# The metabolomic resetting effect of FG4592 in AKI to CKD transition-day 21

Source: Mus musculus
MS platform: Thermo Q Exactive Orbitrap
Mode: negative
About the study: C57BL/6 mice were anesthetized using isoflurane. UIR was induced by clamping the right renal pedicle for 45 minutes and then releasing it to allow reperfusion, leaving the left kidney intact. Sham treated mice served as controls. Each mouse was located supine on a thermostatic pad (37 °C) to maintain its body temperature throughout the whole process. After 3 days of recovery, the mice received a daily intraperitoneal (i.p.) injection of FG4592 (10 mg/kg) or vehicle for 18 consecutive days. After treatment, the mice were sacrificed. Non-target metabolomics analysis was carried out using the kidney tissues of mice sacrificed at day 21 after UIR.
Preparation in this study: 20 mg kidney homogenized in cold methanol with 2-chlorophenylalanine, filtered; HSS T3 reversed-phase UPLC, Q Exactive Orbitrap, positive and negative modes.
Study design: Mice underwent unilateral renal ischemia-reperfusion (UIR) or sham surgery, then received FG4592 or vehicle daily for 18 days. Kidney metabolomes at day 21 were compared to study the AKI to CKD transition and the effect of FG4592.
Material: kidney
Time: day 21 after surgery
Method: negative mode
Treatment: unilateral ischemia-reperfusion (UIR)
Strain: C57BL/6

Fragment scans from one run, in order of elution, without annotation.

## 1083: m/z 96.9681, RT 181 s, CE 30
[78.958, 1000];[96.968, 218]

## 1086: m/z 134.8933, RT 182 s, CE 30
[92.024, 1000];[134.893, 791];[65.013, 21]

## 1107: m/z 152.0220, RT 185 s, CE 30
[108.019, 1000];[109.022, 76];[126.030, 34]

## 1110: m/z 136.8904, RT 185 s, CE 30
[136.891, 1000];[93.033, 814];[93.027, 145];[93.044, 127];[94.028, 60];[92.049, 49];[92.024, 47];[108.044, 31]

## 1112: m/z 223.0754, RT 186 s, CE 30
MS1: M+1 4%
[223.076, 1000];[180.066, 28];[80.045, 18];[76.026, 16]

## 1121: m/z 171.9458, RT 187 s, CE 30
[115.919, 1000];[171.946, 861];[154.946, 429];[99.924, 339];[130.085, 311];[131.081, 167];[111.080, 156];[127.075, 89];[85.028, 59];[135.029, 53];[74.023, 53];[116.919, 53];[144.044, 51];[110.095, 50];[128.016, 46];[93.033, 41];[127.956, 41];[83.967, 35];[63.037, 33]

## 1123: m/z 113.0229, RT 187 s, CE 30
[68.994, 1000];[85.028, 79];[69.033, 62];[113.023, 60];[57.033, 26];[70.028, 23]

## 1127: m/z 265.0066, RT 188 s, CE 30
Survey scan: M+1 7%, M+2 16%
[151.025, 1000];[219.001, 100];[237.012, 75];[218.982, 28];[112.984, 24];[152.030, 20]

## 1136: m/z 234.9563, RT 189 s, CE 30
[234.956, 1000];[82.953, 286];[134.022, 186];[133.014, 112];[99.924, 75];[151.025, 71];[125.927, 57];[207.945, 49];[100.924, 11];[85.886, 9];[80.067, 8]

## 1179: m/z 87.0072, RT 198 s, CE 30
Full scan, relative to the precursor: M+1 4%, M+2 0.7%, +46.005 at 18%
[87.007, 1000];[59.012, 55];[65.270, 22];[79.251, 22];[75.488, 22];[56.738, 22]

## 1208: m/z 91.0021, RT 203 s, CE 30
[65.024, 1000]

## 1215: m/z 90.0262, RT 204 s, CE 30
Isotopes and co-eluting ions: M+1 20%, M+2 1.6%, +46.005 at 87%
[90.026, 1000];[71.012, 261];[87.007, 212];[59.012, 152]

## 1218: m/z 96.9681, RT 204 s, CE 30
[78.957, 1000];[96.968, 209]

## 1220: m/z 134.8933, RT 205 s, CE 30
[92.024, 1000];[134.893, 956];[65.013, 32];[107.035, 21]

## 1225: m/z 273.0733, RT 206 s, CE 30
[116.927, 1000];[177.902, 170];[117.927, 97];[227.066, 95];[158.978, 83];[184.061, 67];[254.873, 49];[89.023, 46];[130.982, 33]

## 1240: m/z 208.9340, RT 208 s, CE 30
[164.070, 1000];[180.966, 758];[165.065, 631];[52.944, 470];[163.059, 442];[66.033, 426]

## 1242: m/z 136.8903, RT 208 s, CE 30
[136.891, 1000];[93.033, 729];[93.044, 138];[94.028, 54];[92.024, 43];[92.049, 41];[108.044, 39]

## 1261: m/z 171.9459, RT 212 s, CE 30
[115.919, 1000];[171.946, 869];[154.947, 768];[99.924, 340];[130.086, 334];[111.080, 197];[74.023, 89];[131.082, 82];[127.075, 75];[128.016, 71];[85.028, 64];[116.920, 61];[88.039, 47]

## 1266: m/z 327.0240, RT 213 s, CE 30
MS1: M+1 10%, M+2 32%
[82.953, 1000];[115.919, 31];[111.018, 25]

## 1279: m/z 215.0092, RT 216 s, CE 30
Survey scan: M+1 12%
[215.010, 1000];[177.902, 30];[59.012, 14]

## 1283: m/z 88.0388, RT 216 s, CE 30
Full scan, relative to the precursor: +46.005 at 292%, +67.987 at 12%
[88.039, 1000];[71.012, 455];[59.012, 260];[60.991, 82];[79.987, 36]

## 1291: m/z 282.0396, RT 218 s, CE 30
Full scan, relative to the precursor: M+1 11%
[243.063, 1000];[111.019, 542];[200.056, 440];[110.023, 387];[244.065, 221];[150.040, 179];[152.034, 76];[200.001, 75];[245.068, 53];[112.022, 44];[140.034, 42];[191.945, 42];[220.872, 41]

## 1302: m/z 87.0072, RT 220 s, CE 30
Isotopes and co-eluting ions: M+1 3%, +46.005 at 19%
[87.007, 1000];[59.012, 57];[59.984, 34];[85.135, 24];[78.429, 24];[70.427, 23]

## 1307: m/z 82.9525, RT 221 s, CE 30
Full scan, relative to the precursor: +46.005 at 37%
[82.953, 1000];[66.958, 36]

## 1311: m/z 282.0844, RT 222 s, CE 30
[3874.406, 1000];[3328.570, 840];[3260.476, 802];[779.133, 688];[441.632, 605]

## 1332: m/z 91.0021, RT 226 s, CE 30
[54.007, 1000]

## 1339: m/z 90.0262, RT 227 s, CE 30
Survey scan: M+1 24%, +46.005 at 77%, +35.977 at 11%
[90.026, 1000];[71.012, 294];[87.007, 185];[59.012, 104]

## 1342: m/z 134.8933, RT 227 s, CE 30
[92.024, 1000];[134.893, 914];[65.013, 26];[107.035, 25]

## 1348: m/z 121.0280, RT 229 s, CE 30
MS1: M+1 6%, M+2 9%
[121.028, 1000];[94.028, 356];[66.033, 17];[61.987, 12];[117.153, 9];[67.924, 8]

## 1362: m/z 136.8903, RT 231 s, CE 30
[136.890, 1000];[93.033, 883];[93.044, 161];[94.028, 81];[92.049, 47];[108.044, 46];[92.024, 25]

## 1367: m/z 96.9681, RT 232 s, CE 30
[78.957, 1000];[96.968, 260]

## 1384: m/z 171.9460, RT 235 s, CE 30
[115.919, 1000];[154.946, 918];[171.946, 698];[99.924, 369];[130.086, 284];[111.080, 104];[85.028, 94];[93.033, 80];[127.075, 80];[131.081, 55];[74.023, 52];[128.070, 48];[127.955, 44];[116.919, 40]

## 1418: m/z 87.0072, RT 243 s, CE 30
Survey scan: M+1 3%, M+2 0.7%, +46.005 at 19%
[87.007, 1000];[59.012, 155];[65.884, 24];[82.502, 21];[62.877, 19]

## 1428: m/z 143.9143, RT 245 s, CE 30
[99.924, 1000];[143.914, 181];[100.925, 84];[100.075, 75];[101.059, 57];[83.049, 51];[71.012, 48];[74.023, 46];[100.039, 46];[102.054, 43];[115.919, 26];[73.028, 21]

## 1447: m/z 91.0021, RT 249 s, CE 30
[50.268, 1000];[80.570, 984];[63.770, 978];[80.368, 846];[59.553, 835];[51.570, 810]

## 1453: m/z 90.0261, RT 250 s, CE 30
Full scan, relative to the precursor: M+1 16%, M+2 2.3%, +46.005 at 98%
[90.026, 1000];[71.012, 299];[59.012, 201];[87.007, 138];[60.991, 94]

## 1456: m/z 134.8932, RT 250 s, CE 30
[134.893, 1000];[92.024, 948];[107.035, 24];[99.924, 19]

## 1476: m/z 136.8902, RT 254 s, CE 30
[136.890, 1000];[93.033, 981];[93.044, 155];[94.028, 95];[92.049, 59];[92.023, 48];[94.036, 46];[108.044, 27];[99.924, 23]

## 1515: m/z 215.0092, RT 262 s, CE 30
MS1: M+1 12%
[215.009, 1000];[177.902, 83];[197.117, 16];[92.038, 15];[116.069, 15]

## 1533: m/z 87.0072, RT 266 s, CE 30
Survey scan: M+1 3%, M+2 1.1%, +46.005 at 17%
[87.007, 1000];[59.012, 56];[78.349, 29];[59.984, 23]

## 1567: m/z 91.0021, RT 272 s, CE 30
[54.405, 1000]

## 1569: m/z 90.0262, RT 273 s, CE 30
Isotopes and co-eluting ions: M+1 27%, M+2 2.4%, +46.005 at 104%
[90.026, 1000];[87.007, 194];[71.012, 186];[59.012, 155];[60.991, 106]

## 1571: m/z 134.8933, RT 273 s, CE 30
[92.024, 1000];[134.893, 999];[107.035, 28];[93.027, 20]

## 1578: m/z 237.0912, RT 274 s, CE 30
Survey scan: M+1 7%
[237.091, 1000];[61.986, 35];[175.860, 18];[170.049, 18];[79.955, 17];[81.945, 16];[108.043, 16]

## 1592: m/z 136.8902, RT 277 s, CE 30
[136.890, 1000];[93.033, 918];[93.044, 141];[94.028, 74];[92.024, 56];[92.049, 53]

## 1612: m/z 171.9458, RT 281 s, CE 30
[115.919, 1000];[171.946, 859];[154.946, 627];[99.924, 484];[130.087, 315];[111.080, 169];[127.075, 84];[74.023, 68];[116.919, 54];[85.028, 53];[127.955, 46];[128.071, 42];[128.107, 42];[127.112, 39];[91.981, 37];[93.033, 37];[68.904, 32]

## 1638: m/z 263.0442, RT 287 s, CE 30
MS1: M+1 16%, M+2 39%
[111.018, 1000];[99.924, 571];[203.099, 546];[100.996, 516];[96.131, 487]

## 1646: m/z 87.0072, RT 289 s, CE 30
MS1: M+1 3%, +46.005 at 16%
[87.007, 1000];[59.012, 46];[75.133, 23];[63.702, 22];[70.991, 20];[62.283, 19]

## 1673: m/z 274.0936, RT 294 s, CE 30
[177.902, 1000];[89.023, 825];[274.093, 695];[116.927, 380];[117.927, 206];[255.879, 141];[178.902, 136];[158.977, 134];[100.039, 60];[71.012, 42];[232.082, 41];[227.067, 37];[142.050, 35];[130.982, 34];[237.871, 30];[125.113, 29];[126.997, 29];[61.902, 27];[72.960, 25]

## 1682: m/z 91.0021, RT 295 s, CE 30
[84.108, 1000];[56.938, 959];[88.922, 945];[74.002, 943]

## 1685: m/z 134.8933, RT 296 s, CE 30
[134.893, 1000];[92.024, 858];[107.035, 31];[65.013, 17];[93.027, 17]

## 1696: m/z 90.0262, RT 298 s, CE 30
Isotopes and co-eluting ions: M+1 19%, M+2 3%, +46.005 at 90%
[90.026, 1000];[71.012, 251];[87.007, 186];[59.012, 178]

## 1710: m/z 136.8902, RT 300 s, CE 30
[136.890, 1000];[93.033, 890];[93.044, 129];[94.028, 73];[108.044, 67];[92.024, 48];[92.049, 40];[99.924, 18]

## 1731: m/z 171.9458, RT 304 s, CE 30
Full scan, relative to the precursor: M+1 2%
[115.919, 1000];[171.946, 847];[154.946, 619];[99.924, 409];[130.086, 170];[111.080, 107];[127.076, 89];[116.919, 47];[101.059, 35];[127.956, 33];[74.023, 33];[127.113, 27];[61.092, 25];[85.028, 24];[152.886, 24]

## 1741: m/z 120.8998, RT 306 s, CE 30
[94.028, 1000];[120.900, 193];[118.886, 46];[70.028, 43];[60.073, 43];[102.026, 38]

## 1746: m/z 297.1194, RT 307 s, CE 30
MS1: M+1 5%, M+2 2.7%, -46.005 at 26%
[92.674, 1000];[231.687, 723];[288.561, 671];[243.333, 637];[69.342, 598];[69.835, 577];[77.706, 565];[60.928, 549]

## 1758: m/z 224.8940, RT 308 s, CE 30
[179.055, 1000];[59.012, 261];[161.044, 133];[118.902, 34];[87.007, 27];[181.075, 27];[103.002, 23]

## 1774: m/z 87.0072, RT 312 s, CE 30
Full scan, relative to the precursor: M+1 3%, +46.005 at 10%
[87.007, 1000];[59.012, 100];[75.044, 26];[77.954, 21]

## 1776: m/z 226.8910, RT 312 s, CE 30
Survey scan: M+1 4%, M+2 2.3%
[181.071, 1000];[183.139, 496];[180.059, 463];[148.039, 222];[158.978, 186];[120.900, 181];[111.019, 166];[179.056, 159];[184.061, 134];[100.998, 123];[102.137, 120];[130.982, 118];[91.087, 112];[118.903, 102];[56.959, 90]

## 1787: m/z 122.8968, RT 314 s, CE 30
[94.028, 1000];[95.012, 230];[66.033, 115];[96.044, 87];[95.032, 80];[94.979, 31]

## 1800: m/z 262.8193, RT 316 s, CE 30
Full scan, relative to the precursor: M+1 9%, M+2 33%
[134.893, 1000];[136.890, 471];[135.893, 51];[153.867, 33];[262.818, 30];[179.999, 25];[147.047, 23];[129.134, 22];[149.008, 22];[123.946, 22]

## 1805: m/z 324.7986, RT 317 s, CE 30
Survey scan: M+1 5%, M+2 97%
[118.903, 1000];[116.906, 979];[149.157, 83];[88.948, 71];[218.189, 71]

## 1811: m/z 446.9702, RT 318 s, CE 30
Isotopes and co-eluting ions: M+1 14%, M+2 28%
[283.069, 1000];[151.025, 615];[118.903, 542];[284.072, 143];[162.892, 23];[423.260, 21];[116.905, 21]
